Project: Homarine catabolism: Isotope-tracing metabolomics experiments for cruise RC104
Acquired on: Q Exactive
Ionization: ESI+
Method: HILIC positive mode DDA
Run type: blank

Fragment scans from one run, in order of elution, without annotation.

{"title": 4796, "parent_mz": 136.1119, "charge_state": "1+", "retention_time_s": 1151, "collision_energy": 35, "peak_mz": [121.089, 136.112], "y": [22, 1000]}

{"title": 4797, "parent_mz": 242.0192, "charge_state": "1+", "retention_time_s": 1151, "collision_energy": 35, "peak_mz": [56.016, 119.071, 150.976, 151.977, 172.117, 174.956, 184.055, 194.987, 195.988, 210.965, 212.997, 213.989, 213.998, 218.966, 219.004, 236.936, 236.947, 237.015], "y": [68, 78, 93, 94, 101, 106, 85, 285, 1000, 128, 145, 161, 956, 625, 397, 91, 178, 381]}

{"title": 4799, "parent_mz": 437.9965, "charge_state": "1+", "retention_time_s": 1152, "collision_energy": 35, "peak_mz": [90.928, 141.982, 166.974, 172.995, 215.149, 215.162, 274.960, 358.810, 404.726], "y": [195, 156, 174, 166, 656, 1000, 955, 169, 172]}

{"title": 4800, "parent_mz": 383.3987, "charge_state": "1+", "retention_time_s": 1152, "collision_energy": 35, "peak_mz": [111.878, 119.113, 169.917, 193.134, 219.845, 248.948, 266.957, 267.959, 271.930, 282.935, 290.924, 291.760, 307.939, 308.935], "y": [248, 228, 230, 302, 238, 457, 1000, 433, 264, 354, 333, 272, 367, 444]}

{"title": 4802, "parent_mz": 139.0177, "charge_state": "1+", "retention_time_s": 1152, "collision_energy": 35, "peak_mz": [56.966, 73.014, 73.059, 97.992, 101.029, 106.922, 116.002, 134.013], "y": [1000, 103, 102, 290, 94, 90, 246, 158]}

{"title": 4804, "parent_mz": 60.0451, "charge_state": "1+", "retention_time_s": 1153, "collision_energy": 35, "peak_mz": [60.045, 60.058, 60.064], "y": [1000, 153, 473]}

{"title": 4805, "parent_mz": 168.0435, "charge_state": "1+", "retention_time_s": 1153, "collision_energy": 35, "peak_mz": [84.012, 102.022, 120.033, 122.012, 140.022, 143.049, 145.028, 163.020, 163.038, 168.043], "y": [93, 808, 674, 315, 162, 45, 1000, 81, 363, 99]}

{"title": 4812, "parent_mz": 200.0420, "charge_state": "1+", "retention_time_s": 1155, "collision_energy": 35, "peak_mz": [55.008, 74.074, 99.024, 117.981, 132.966, 134.013, 134.963, 134.999, 135.992, 136.000, 150.976, 152.974, 154.004, 154.010, 159.016, 168.987, 176.025, 176.981, 177.018, 177.026, 193.990, 194.987], "y": [130, 124, 140, 145, 250, 173, 202, 162, 211, 709, 431, 279, 118, 767, 468, 178, 249, 294, 181, 1000, 128, 701]}

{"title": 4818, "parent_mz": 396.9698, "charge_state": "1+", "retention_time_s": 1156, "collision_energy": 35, "peak_mz": [146.192, 155.850, 157.091, 192.989, 211.000, 216.006, 226.903, 234.015, 239.021, 274.961, 301.777, 309.736, 326.886], "y": [282, 283, 296, 951, 463, 958, 386, 554, 328, 432, 310, 288, 1000]}

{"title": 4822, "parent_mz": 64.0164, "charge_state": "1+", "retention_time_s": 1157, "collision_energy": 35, "peak_mz": [50.707, 51.427, 58.847, 59.391, 61.318], "y": [853, 954, 962, 1000, 928]}

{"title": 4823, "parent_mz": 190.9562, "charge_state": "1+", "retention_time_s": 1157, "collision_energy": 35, "peak_mz": [103.049, 117.074, 148.112, 190.956], "y": [45, 46, 41, 1000]}

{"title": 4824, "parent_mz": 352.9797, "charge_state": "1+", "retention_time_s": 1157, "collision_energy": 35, "peak_mz": [103.959, 182.950, 192.989, 211.000, 216.005, 226.897, 234.016, 239.022, 243.052, 326.886], "y": [146, 168, 979, 1000, 926, 182, 524, 254, 168, 369]}

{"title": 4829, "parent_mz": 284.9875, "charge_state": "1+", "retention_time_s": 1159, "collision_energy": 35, "peak_mz": [50.960, 79.073, 96.061, 103.001, 128.954, 132.966, 173.992, 188.147, 214.842, 230.195, 238.973, 256.983, 257.283, 258.949, 261.988, 272.102], "y": [82, 91, 73, 83, 93, 112, 119, 94, 1000, 98, 82, 97, 84, 102, 107, 85]}

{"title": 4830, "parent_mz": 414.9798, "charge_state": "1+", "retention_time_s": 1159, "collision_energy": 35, "peak_mz": [63.923, 91.051, 119.086, 179.842, 204.201, 216.006, 251.982, 274.997], "y": [379, 340, 1000, 375, 350, 367, 652, 459]}

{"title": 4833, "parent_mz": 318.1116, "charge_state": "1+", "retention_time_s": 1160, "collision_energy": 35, "peak_mz": [201.006, 219.017, 230.033, 248.044, 254.033, 268.049, 270.064, 272.044, 272.080, 286.059, 288.074, 290.090, 295.096, 313.106, 318.111], "y": [62, 86, 136, 391, 235, 87, 233, 156, 184, 67, 164, 788, 681, 1000, 150]}

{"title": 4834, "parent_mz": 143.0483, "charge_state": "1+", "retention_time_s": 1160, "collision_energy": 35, "peak_mz": [56.983, 60.958, 68.968, 73.048, 97.008, 114.115, 117.845, 118.035, 120.024, 120.033, 136.045, 137.998, 138.006, 138.034], "y": [77, 121, 83, 89, 233, 126, 88, 112, 1000, 157, 218, 239, 111, 158]}

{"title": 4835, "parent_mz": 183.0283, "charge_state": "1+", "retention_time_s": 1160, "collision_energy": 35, "peak_mz": [136.996, 154.010, 155.007, 160.012, 178.023], "y": [737, 44, 1000, 295, 484]}

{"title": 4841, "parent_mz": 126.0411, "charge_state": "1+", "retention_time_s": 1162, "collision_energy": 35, "peak_mz": [54.909, 79.080, 83.015, 85.051, 99.064, 99.999, 101.025, 102.022, 103.026, 119.036, 120.033, 121.015, 121.036], "y": [112, 115, 191, 157, 103, 122, 603, 1000, 662, 370, 797, 657, 531]}

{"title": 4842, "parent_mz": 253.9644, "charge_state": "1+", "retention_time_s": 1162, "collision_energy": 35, "peak_mz": [212.938, 230.949, 248.946, 253.964], "y": [1000, 969, 413, 149]}

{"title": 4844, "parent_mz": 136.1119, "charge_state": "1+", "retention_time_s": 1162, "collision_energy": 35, "peak_mz": [121.089, 136.112], "y": [19, 1000]}

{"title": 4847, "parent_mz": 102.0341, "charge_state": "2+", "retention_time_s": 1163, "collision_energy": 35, "peak_mz": [56.966, 58.066, 59.061, 60.958, 67.511, 70.013, 74.061, 74.097, 76.516, 78.998, 79.018, 88.024, 90.526, 97.008, 120.024], "y": [387, 59, 47, 1000, 82, 65, 193, 69, 40, 51, 396, 299, 95, 605, 117]}

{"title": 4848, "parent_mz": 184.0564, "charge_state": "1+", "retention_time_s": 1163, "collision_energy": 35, "peak_mz": [100.025, 117.051, 118.035, 119.988, 119.995, 135.061, 136.046, 136.996, 137.971, 137.997, 143.030, 143.048, 154.010, 155.007, 156.008, 160.012, 161.013, 161.041, 161.059, 178.023, 179.024, 179.051], "y": [84, 358, 273, 94, 50, 328, 231, 250, 79, 971, 149, 66, 66, 448, 1000, 52, 325, 516, 117, 77, 434, 208]}

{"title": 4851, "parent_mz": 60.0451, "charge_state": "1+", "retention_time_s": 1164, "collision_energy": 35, "peak_mz": [60.045, 60.058, 60.064], "y": [1000, 130, 413]}

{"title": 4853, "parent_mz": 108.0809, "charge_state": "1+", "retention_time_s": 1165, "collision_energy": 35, "peak_mz": [66.598, 66.676, 66.698, 72.449, 72.475, 75.697, 76.823, 77.951, 88.199, 108.081], "y": [25, 24, 22, 23, 26, 22, 20, 20, 23, 1000]}

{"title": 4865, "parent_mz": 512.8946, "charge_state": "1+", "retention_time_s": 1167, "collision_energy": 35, "peak_mz": [73.990, 85.917, 215.145, 215.158, 282.935, 310.906, 352.905, 379.993, 400.105, 410.908, 471.894, 502.762], "y": [98, 91, 171, 1000, 204, 151, 147, 122, 111, 113, 158, 117]}

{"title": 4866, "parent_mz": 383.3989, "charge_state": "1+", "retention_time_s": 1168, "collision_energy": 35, "peak_mz": [50.930, 64.017, 72.955, 115.862, 261.265, 266.957, 272.913, 282.934, 284.933, 290.903, 290.924, 308.935, 335.702, 352.902], "y": [269, 316, 304, 266, 333, 1000, 347, 390, 374, 320, 511, 510, 341, 311]}

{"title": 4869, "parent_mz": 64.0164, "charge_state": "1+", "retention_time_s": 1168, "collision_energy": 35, "peak_mz": [51.357, 58.695, 60.071], "y": [883, 1000, 933]}

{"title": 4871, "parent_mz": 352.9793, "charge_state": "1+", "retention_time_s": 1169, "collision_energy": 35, "peak_mz": [65.910, 124.890, 166.810, 192.989, 211.000, 214.105, 214.118, 216.005, 233.948, 234.016, 239.022, 326.886], "y": [102, 109, 104, 658, 389, 454, 1000, 444, 103, 349, 150, 184]}

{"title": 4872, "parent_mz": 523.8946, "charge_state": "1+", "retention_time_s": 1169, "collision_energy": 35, "peak_mz": [79.052, 95.937, 113.031, 157.142, 182.233, 218.127, 226.933, 232.967, 272.961, 279.313], "y": [359, 295, 278, 365, 351, 349, 497, 303, 1000, 309]}

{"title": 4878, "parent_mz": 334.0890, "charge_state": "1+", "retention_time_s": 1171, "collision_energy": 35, "peak_mz": [84.100, 90.034, 90.917, 99.080, 108.133, 147.952, 226.914, 246.010, 286.041, 288.057, 292.850, 304.052, 306.068, 310.915, 311.075, 329.084], "y": [41, 53, 41, 45, 45, 50, 73, 57, 123, 1000, 50, 93, 883, 71, 100, 60]}

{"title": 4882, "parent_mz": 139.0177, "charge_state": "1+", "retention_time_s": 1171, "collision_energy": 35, "peak_mz": [56.966, 62.036, 71.029, 79.098, 82.911, 97.992, 116.002, 134.012], "y": [1000, 92, 96, 121, 82, 157, 284, 234]}

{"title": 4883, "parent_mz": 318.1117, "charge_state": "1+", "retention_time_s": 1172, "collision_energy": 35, "peak_mz": [201.006, 214.257, 219.017, 230.034, 248.044, 254.033, 268.048, 268.946, 270.064, 272.043, 272.080, 286.059, 288.075, 290.090, 295.096, 313.106, 318.111], "y": [55, 292, 77, 131, 456, 245, 89, 48, 177, 142, 179, 45, 144, 729, 737, 1000, 104]}

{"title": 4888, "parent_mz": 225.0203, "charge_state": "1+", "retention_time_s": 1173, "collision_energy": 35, "peak_mz": [96.081, 116.989, 134.999, 139.123, 153.009, 158.015, 175.992, 176.025, 179.006, 181.031, 199.042, 208.181], "y": [152, 45, 672, 41, 668, 728, 60, 1000, 49, 78, 107, 124]}

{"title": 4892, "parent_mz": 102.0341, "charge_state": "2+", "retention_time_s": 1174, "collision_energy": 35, "peak_mz": [56.966, 58.505, 59.061, 60.958, 67.511, 70.013, 74.061, 74.097, 76.516, 78.969, 78.998, 79.018, 88.024, 90.526, 97.008, 97.029, 120.024, 120.032], "y": [446, 42, 74, 1000, 153, 44, 159, 118, 125, 47, 64, 573, 307, 66, 742, 44, 181, 53]}

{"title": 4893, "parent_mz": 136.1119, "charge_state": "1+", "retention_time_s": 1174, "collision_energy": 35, "peak_mz": [121.089, 136.112], "y": [13, 1000]}

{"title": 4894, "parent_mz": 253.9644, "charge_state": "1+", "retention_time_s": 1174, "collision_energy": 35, "peak_mz": [212.938, 215.799, 215.812, 230.948, 248.946, 253.964], "y": [959, 62, 234, 1000, 473, 194]}

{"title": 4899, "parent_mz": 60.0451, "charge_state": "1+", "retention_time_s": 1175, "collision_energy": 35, "peak_mz": [60.045, 60.064], "y": [1000, 347]}

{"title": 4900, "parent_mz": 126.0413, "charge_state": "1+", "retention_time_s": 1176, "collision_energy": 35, "peak_mz": [85.051, 98.906, 100.025, 101.025, 102.022, 103.019, 103.026, 119.036, 120.014, 120.033, 121.015, 121.036], "y": [194, 146, 243, 840, 913, 139, 947, 536, 143, 833, 1000, 774]}

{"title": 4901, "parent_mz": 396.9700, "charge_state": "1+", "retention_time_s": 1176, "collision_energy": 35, "peak_mz": [59.982, 64.053, 64.055, 78.935, 174.010, 191.066, 192.989, 210.999, 216.005, 234.016, 326.886, 370.897], "y": [351, 294, 298, 303, 314, 309, 903, 461, 1000, 555, 937, 559]}

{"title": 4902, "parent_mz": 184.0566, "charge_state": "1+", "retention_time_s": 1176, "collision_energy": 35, "peak_mz": [100.025, 117.051, 118.035, 119.988, 120.014, 120.033, 135.061, 135.999, 136.045, 136.997, 137.997, 143.030, 143.049, 155.007, 156.008, 160.013, 161.013, 161.041, 161.059, 178.023, 179.024, 179.051], "y": [109, 324, 230, 95, 51, 51, 336, 52, 267, 298, 946, 150, 65, 387, 1000, 74, 298, 589, 135, 104, 443, 206]}

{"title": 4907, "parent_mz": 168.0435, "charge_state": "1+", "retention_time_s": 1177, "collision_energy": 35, "peak_mz": [84.012, 102.022, 118.035, 120.033, 122.012, 125.038, 140.022, 145.028, 163.020, 163.038, 168.044], "y": [78, 840, 45, 596, 300, 57, 177, 1000, 59, 358, 108]}

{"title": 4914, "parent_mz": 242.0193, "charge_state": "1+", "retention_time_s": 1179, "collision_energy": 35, "peak_mz": [57.012, 57.029, 68.079, 151.977, 172.116, 174.956, 194.987, 195.988, 212.988, 212.999, 213.989, 213.999, 216.223, 218.003, 218.966, 219.004, 226.180, 232.000, 236.013, 236.968, 237.015, 242.019], "y": [71, 71, 65, 126, 92, 89, 118, 1000, 94, 166, 185, 853, 74, 88, 656, 380, 81, 73, 84, 119, 369, 94]}

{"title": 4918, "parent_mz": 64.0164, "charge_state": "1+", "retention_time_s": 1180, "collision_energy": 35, "peak_mz": [60.523], "y": [1000]}

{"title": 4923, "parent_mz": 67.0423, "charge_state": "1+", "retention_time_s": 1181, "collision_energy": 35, "peak_mz": [61.063, 62.480], "y": [1000, 887]}

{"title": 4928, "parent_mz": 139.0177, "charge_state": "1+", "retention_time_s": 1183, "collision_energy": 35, "peak_mz": [56.966, 97.992, 112.044, 116.002, 134.013], "y": [1000, 136, 71, 204, 138]}

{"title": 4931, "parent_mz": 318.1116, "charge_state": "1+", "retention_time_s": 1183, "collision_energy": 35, "peak_mz": [201.007, 219.017, 230.033, 248.044, 254.033, 268.049, 270.064, 272.044, 272.080, 286.059, 288.074, 290.090, 292.923, 295.096, 313.106, 318.113], "y": [57, 83, 118, 475, 233, 81, 193, 175, 139, 59, 151, 675, 42, 796, 1000, 61]}

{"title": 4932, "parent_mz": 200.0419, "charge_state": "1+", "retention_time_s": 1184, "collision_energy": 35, "peak_mz": [56.898, 67.060, 72.045, 74.097, 132.966, 134.964, 135.992, 136.000, 145.884, 150.976, 152.974, 153.010, 154.010, 159.009, 159.016, 168.987, 176.025, 176.951, 176.980, 176.988, 177.026, 194.987], "y": [108, 121, 108, 181, 381, 120, 172, 697, 151, 394, 239, 158, 577, 118, 557, 172, 169, 260, 236, 138, 1000, 636]}

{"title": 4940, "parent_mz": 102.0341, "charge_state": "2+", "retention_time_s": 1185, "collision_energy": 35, "peak_mz": [56.966, 58.066, 59.061, 60.958, 67.511, 70.013, 74.061, 74.097, 76.516, 79.018, 88.024, 90.526, 95.935, 97.008, 120.024, 120.033], "y": [375, 63, 47, 1000, 147, 67, 225, 82, 79, 495, 269, 72, 40, 686, 152, 51]}

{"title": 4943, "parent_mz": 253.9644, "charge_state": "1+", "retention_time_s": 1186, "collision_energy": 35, "peak_mz": [212.938, 215.056, 215.069, 230.949, 248.946, 253.965], "y": [918, 72, 232, 1000, 320, 101]}

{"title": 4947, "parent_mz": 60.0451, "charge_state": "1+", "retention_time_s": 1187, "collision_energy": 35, "peak_mz": [60.045, 60.064], "y": [1000, 321]}

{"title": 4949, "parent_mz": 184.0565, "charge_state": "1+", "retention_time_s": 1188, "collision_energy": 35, "peak_mz": [100.025, 101.950, 117.051, 118.035, 119.988, 135.062, 136.046, 136.996, 137.997, 143.030, 143.049, 154.010, 155.007, 156.008, 158.078, 158.997, 161.013, 161.041, 178.023, 179.024, 179.051, 179.137], "y": [104, 85, 331, 315, 106, 319, 272, 330, 985, 184, 80, 44, 391, 1000, 50, 46, 378, 578, 138, 559, 284, 52]}

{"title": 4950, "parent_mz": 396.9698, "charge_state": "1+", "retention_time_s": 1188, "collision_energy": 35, "peak_mz": [51.023, 75.922, 139.880, 192.989, 211.000, 216.005, 262.892, 268.207, 311.156, 326.887, 370.873, 385.700], "y": [306, 369, 325, 896, 875, 1000, 354, 394, 447, 574, 632, 414]}

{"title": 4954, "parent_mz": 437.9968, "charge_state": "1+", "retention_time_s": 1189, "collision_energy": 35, "peak_mz": [72.107, 79.014, 143.841, 204.230, 209.026, 214.824, 215.161, 236.965, 274.960, 278.143, 300.940, 326.885, 342.863], "y": [88, 94, 81, 102, 84, 96, 1000, 103, 543, 92, 102, 117, 92]}

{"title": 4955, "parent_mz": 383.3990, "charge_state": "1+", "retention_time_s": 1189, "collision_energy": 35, "peak_mz": [117.907, 214.026, 214.039, 248.947, 265.290, 266.957, 267.959, 277.121, 278.309, 279.107, 284.932, 289.941, 290.924, 294.870, 308.936, 380.173], "y": [94, 411, 1000, 164, 106, 344, 105, 91, 85, 89, 100, 133, 197, 88, 97, 100]}

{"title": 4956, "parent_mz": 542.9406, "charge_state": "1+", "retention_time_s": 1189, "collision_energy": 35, "peak_mz": [54.982, 71.031, 119.088, 165.097, 185.229, 226.961, 256.231, 291.960, 498.151], "y": [659, 488, 555, 523, 496, 586, 605, 1000, 660]}

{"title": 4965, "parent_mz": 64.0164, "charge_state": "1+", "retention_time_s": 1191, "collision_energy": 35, "peak_mz": [51.880, 54.799, 58.169], "y": [890, 1000, 912]}

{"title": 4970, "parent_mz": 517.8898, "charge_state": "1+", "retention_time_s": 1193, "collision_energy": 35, "peak_mz": [57.059, 60.940, 67.007, 220.242, 258.861, 266.957, 369.273, 402.753], "y": [585, 626, 750, 842, 729, 1000, 727, 621]}

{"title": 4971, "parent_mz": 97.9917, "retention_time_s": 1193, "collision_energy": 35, "peak_mz": [56.966], "y": [1000]}

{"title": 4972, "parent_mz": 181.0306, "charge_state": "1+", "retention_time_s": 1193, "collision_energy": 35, "peak_mz": [116.989, 134.999, 153.009, 158.015, 176.025], "y": [41, 825, 1000, 314, 508]}

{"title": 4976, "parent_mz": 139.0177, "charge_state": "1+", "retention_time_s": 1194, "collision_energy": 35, "peak_mz": [56.966, 73.079, 97.992, 116.002, 118.103, 127.100, 134.013], "y": [1000, 89, 288, 174, 82, 94, 356]}

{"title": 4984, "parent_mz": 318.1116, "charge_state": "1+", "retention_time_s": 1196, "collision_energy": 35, "peak_mz": [201.007, 217.811, 219.017, 230.033, 248.044, 254.033, 268.048, 270.064, 272.044, 272.080, 288.074, 290.090, 295.096, 313.106, 318.112], "y": [46, 55, 93, 114, 436, 219, 68, 173, 149, 151, 140, 672, 683, 1000, 93]}

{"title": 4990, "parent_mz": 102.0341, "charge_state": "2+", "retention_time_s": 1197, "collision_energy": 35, "peak_mz": [56.966, 58.066, 59.061, 60.958, 67.511, 74.061, 74.097, 76.516, 79.018, 88.024, 90.526, 96.580, 97.008, 120.024], "y": [413, 55, 44, 1000, 119, 249, 120, 53, 469, 271, 80, 42, 646, 163]}

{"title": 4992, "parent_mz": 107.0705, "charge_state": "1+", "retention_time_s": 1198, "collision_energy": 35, "peak_mz": [63.991, 79.055, 83.975, 91.055], "y": [482, 578, 496, 1000]}
